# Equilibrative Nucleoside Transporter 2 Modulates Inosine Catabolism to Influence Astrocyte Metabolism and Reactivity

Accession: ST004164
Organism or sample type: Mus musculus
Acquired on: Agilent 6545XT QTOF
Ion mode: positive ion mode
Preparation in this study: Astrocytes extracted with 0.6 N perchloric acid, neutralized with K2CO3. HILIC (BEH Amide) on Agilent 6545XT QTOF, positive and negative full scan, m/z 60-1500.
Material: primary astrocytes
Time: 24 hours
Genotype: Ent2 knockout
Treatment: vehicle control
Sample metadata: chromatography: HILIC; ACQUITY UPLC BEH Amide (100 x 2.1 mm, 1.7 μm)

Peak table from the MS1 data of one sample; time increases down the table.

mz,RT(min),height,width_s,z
142.122,0.10,3.0e2,4,-
96.080,0.14,2.9e2,5,-
127.075,0.15,2.6e2,9,-
413.265,0.15,2.6e2,4,-
82.066,0.17,3.0e2,7,-
112.076,0.18,3.6e2,39,-
109.064,0.18,3.6e2,6,-
356.854,0.18,3.0e2,4,-
183.102,0.20,3.7e2,14,-
142.035,0.20,2.8e2,4,-
101.008,0.21,3.2e2,10,-
124.076,0.23,5.8e2,8,-
139.051,0.23,3.5e2,5,-
81.913,0.23,2.9e2,3,-
169.133,0.25,3.0e2,12,-
101.060,0.27,3.8e2,4,-
146.926,0.27,2.6e2,3,-
153.091,0.28,3.0e2,6,-
184.180,0.29,2.7e2,8,-
123.055,0.30,2.9e2,12,-
94.065,0.31,3.0e2,4,-
274.910,0.32,4.6e2,44,-
78.956,0.32,3.1e2,3,-
109.101,0.35,3.5e2,26,-
70.066,0.36,3.3e2,5,-
82.065,0.36,3.2e2,4,-
99.044,0.38,3.8e2,6,-
140.002,0.38,2.8e2,14,-
425.362,0.38,2.5e2,3,-
125.025,0.40,4.0e2,22,-
449.357,0.40,3.4e2,10,-
101.060,0.41,3.7e2,12,-
247.003,0.42,2.7e2,6,-
79.054,0.45,2.7e2,3,-
124.076,0.45,6.3e2,12,-
183.102,0.46,3.1e2,4,-
101.008,0.46,2.8e2,5,-
483.414,0.48,3.2e2,5,-
85.065,0.48,2.8e2,5,-
153.091,0.48,2.7e2,8,-
82.065,0.49,3.0e2,8,-
158.996,0.50,3.8e2,23,-
123.055,0.50,3.5e2,5,-
217.104,0.50,3.0e2,7,-
146.926,0.50,3.1e2,4,-
125.025,0.54,3.2e2,17,-
101.008,0.55,3.9e2,5,-
198.197,0.55,4.2e2,20,-
425.362,0.55,3.1e2,20,-
169.087,0.56,3.1e2,7,-
356.856,0.58,3.3e2,12,-
127.075,0.59,2.6e2,6,-
195.122,0.61,4.5e2,21,-
140.002,0.61,3.5e2,7,-
393.286,0.62,4.3e2,18,-
447.343,0.62,3.4e2,14,-
142.035,0.64,4.1e2,3,-
115.076,0.66,3.5e2,7,-
78.956,0.67,2.9e2,3,-
449.358,0.67,2.7e2,5,-
183.103,0.67,2.4e2,7,-
195.138,0.68,3.2e2,7,-
139.051,0.69,4.2e2,32,-
99.044,0.69,4.0e2,16,-
180.102,0.70,3.4e2,6,-
142.035,0.70,3.1e2,5,-
82.065,0.71,3.1e2,2,-
393.285,0.73,2.9e2,4,-
95.060,0.73,2.7e2,2,-
251.981,0.74,3.6e2,7,-
94.065,0.74,3.2e2,6,-
79.054,0.74,3.0e2,10,-
101.008,0.75,3.4e2,7,-
153.138,0.76,4.6e2,36,-
184.180,0.76,3.1e2,8,-
118.122,0.76,2.8e2,6,-
123.055,0.76,2.7e2,8,-
170.117,0.77,3.6e2,5,-
169.085,0.77,2.9e2,3,-
81.913,0.78,3.9e2,6,-
101.060,0.78,3.4e2,14,-
140.002,0.78,3.1e2,6,-
356.856,0.79,2.9e2,4,-
675.260,0.79,1.4e3,2,-
659.286,0.80,1.5e3,2,-
97.065,0.80,6.9e2,5,-
124.076,0.80,6.1e2,6,-
528.243,0.81,1.4e3,3,-
686.356,0.81,9.7e2,2,-
329.159,0.81,7.9e2,2,-
541.362,0.81,6.9e2,2,-
542.259,0.81,6.2e2,2,-
628.193,0.81,6.0e2,3,1
548.300,0.82,1.3e3,3,1
502.315,0.82,1.3e3,2,-
485.289,0.82,1.1e3,2,-
167.055,0.82,9.1e2,3,-
281.050,0.82,9.0e2,3,-
207.032,0.82,9.0e2,3,-
149.045,0.82,8.3e2,2,-
